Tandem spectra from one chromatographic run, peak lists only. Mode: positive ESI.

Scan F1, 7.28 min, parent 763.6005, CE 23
# peak_mz, relative abundance
184.0732, 999
763.6004, 213

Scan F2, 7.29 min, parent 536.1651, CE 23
# peak_mz, relative abundance
301.0586, 999
507.1036, 934
419.0324, 672
303.0558, 460
302.0595, 412
300.0619, 328
283.0482, 274
417.0348, 265
299.0616, 263
418.0351, 220
523.1351, 162
521.5112, 139
167.0555, 135
169.0522, 116
149.0446, 112
284.0482, 110
363.0234, 100
285.0448, 91
361.0257, 73
151.0421, 66
256.2628, 62
282.0513, 62
506.1062, 60
281.0511, 56
223.0646, 53
348.9748, 45
241.0920, 44
224.0642, 43

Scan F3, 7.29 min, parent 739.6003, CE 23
# peak_mz, relative abundance
184.0732, 999
739.5947, 386
680.4995, 42

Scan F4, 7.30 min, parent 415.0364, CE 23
# peak_mz, relative abundance
415.0367, 999
344.9765, 306
91.0574, 80
73.0468, 72
326.9659, 40
399.0041, 15

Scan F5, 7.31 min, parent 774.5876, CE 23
# peak_mz, relative abundance
184.0732, 999
592.5375, 57

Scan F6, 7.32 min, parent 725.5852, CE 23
# peak_mz, relative abundance
184.0732, 999
725.5851, 211

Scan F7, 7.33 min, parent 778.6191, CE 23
# peak_mz, relative abundance
184.0732, 999
637.5185, 593
778.6196, 254
185.0769, 125
638.5223, 41

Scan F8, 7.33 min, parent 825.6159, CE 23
# peak_mz, relative abundance
184.0731, 999
825.6161, 245

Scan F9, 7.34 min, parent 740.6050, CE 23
# peak_mz, relative abundance
184.0731, 999
740.6066, 252
185.0768, 133

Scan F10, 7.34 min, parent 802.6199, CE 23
# peak_mz, relative abundance
184.0732, 999
802.6187, 276
185.0769, 110
617.5491, 46

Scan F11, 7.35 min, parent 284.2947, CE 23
# peak_mz, relative abundance
284.2945, 999

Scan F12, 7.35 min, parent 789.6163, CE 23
# peak_mz, relative abundance
184.0731, 999
605.5495, 220
789.6149, 219
604.5374, 43
730.4821, 43

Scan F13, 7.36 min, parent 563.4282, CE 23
# peak_mz, relative abundance
563.4276, 999
397.3305, 7

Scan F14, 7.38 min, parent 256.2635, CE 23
# peak_mz, relative abundance
256.2633, 999

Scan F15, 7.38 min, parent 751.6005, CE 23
# peak_mz, relative abundance
184.0732, 999
751.6002, 237

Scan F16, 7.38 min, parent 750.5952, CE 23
# peak_mz, relative abundance
184.0732, 999
750.5916, 77

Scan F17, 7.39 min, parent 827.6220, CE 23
# peak_mz, relative abundance
184.0732, 999
827.6220, 279
185.0770, 194
186.0775, 76

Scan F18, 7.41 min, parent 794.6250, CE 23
# peak_mz, relative abundance
735.4931, 999
184.0733, 769
611.5004, 634
146.9817, 172
86.0964, 118
589.5186, 100
736.4974, 44
653.5411, 41

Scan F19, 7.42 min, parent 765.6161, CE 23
# peak_mz, relative abundance
184.0731, 999
765.6158, 272

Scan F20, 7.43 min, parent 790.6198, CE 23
# peak_mz, relative abundance
184.0733, 999
605.5499, 559
790.6228, 204
185.0770, 105

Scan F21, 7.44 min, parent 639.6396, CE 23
# peak_mz, relative abundance
332.3718, 999
493.1203, 969
244.7933, 920
613.2494, 885
520.5097, 810
71.0035, 767
81.0702, 736

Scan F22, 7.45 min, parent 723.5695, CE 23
# peak_mz, relative abundance
582.5500, 999
361.2737, 110
364.2611, 41

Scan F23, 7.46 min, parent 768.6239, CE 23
# peak_mz, relative abundance
184.0732, 999
627.5340, 320
185.0769, 239
768.6237, 216
186.0776, 176
709.4766, 104
585.4850, 56

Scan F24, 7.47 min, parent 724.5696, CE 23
# peak_mz, relative abundance
361.2737, 999
583.5537, 742
364.2612, 311
582.5497, 70
203.1797, 46

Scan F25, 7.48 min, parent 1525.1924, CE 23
# peak_mz, relative abundance
184.0731, 999
760.5844, 532
765.6157, 532
1525.1934, 505
761.5873, 45

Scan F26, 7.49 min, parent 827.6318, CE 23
# peak_mz, relative abundance
184.0732, 999
827.6318, 220

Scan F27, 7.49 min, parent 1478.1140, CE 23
# peak_mz, relative abundance
184.0731, 999
761.5876, 548
760.5842, 521
185.0768, 52
762.5008, 49

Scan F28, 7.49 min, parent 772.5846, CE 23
# peak_mz, relative abundance
184.0732, 999
772.5856, 209

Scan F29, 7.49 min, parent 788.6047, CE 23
# peak_mz, relative abundance
184.0732, 999
788.6025, 641
729.5288, 358
605.5356, 186
146.9817, 82
86.0964, 49
604.5321, 43
583.5534, 43
728.5240, 42
603.5344, 40

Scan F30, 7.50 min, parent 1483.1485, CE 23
# peak_mz, relative abundance
184.0732, 999
765.6157, 720
760.5844, 289
766.6189, 43

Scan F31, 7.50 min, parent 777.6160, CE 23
# peak_mz, relative abundance
184.0733, 999
777.6159, 225

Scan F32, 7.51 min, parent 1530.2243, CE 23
# peak_mz, relative abundance
184.0733, 999
765.6161, 974
1530.2257, 469
782.5650, 87
766.6187, 83
787.5984, 52
779.6319, 45

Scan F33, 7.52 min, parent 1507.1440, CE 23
# peak_mz, relative abundance
184.0732, 999
788.6008, 317
782.5673, 272
783.5697, 258
760.5841, 221
789.6071, 207
1507.1575, 198
787.5972, 195
761.5884, 184
746.5685, 132
765.6141, 107
747.5714, 87
784.5758, 83
729.5294, 74
728.5234, 67
185.0769, 58
723.4946, 54
724.4967, 53
577.5205, 48
762.5027, 45

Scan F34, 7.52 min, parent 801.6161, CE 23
# peak_mz, relative abundance
184.0731, 999
801.6159, 239

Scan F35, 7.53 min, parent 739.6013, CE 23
# peak_mz, relative abundance
184.0732, 999
739.6003, 227

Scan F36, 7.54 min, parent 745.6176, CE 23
# peak_mz, relative abundance
604.5378, 999
184.0733, 695
603.5347, 72

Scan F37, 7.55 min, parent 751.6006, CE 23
# peak_mz, relative abundance
184.0732, 999
751.6011, 206
362.2772, 135
361.2740, 113
388.2928, 84
387.2895, 70
390.2769, 45

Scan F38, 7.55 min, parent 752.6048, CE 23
# peak_mz, relative abundance
184.0733, 999
752.6055, 227
185.0770, 123
362.2771, 69
611.5383, 62
363.2801, 43
361.2742, 41
388.2929, 41

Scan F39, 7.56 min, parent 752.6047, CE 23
# peak_mz, relative abundance
184.0732, 999

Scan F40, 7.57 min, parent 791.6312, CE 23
# peak_mz, relative abundance
184.0732, 999
791.6302, 239
606.5532, 74
651.5342, 52

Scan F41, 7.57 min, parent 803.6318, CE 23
# peak_mz, relative abundance
184.0732, 999
803.6334, 241

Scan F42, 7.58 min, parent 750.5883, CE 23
# peak_mz, relative abundance
361.2737, 999
184.0733, 964
387.2893, 500
390.2766, 337
750.5914, 247
185.0769, 162
609.5732, 139
364.2612, 111
203.1798, 61
186.0777, 56
269.2256, 52

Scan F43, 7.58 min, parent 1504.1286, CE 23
# peak_mz, relative abundance
184.0732, 999
760.5845, 881
786.5999, 77
761.5879, 65
787.5994, 43

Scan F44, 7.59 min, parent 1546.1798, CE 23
# peak_mz, relative abundance
184.0732, 999
787.6018, 376
786.5999, 290
760.5844, 273
761.5881, 256
782.5665, 129
185.0769, 61

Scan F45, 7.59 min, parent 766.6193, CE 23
# peak_mz, relative abundance
184.0733, 999
766.6191, 266
185.0770, 119

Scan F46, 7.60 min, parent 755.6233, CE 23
# peak_mz, relative abundance
184.0732, 999
755.6235, 342
185.0769, 213
615.5342, 114
186.0776, 97

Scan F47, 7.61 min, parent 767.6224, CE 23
# peak_mz, relative abundance
629.5408, 999
184.0732, 825
711.4927, 579
587.5004, 294
628.5374, 164
146.9817, 155
342.3085, 89
565.5181, 78
627.5341, 71
86.0964, 70
185.0766, 58
341.3051, 58
343.3111, 42

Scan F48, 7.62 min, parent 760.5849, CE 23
# peak_mz, relative abundance
184.0732, 999
760.5849, 233

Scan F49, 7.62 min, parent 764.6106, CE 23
# peak_mz, relative abundance
184.0732, 999
764.6089, 88

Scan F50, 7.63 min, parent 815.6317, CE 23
# peak_mz, relative abundance
184.0732, 999
815.6300, 230
630.5539, 47

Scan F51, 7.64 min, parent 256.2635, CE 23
# peak_mz, relative abundance
256.2634, 999
256.1845, 7

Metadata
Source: Homo sapiens
MS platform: Thermo Orbitrap Exploris 240
Study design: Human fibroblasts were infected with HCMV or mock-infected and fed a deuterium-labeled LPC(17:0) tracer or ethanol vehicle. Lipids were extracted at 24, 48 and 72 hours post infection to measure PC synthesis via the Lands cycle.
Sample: treatment: mock infection; time: 24 hours post infection; material: cultured fibroblast cells; strain: HFF-hTERT fibroblasts
Title: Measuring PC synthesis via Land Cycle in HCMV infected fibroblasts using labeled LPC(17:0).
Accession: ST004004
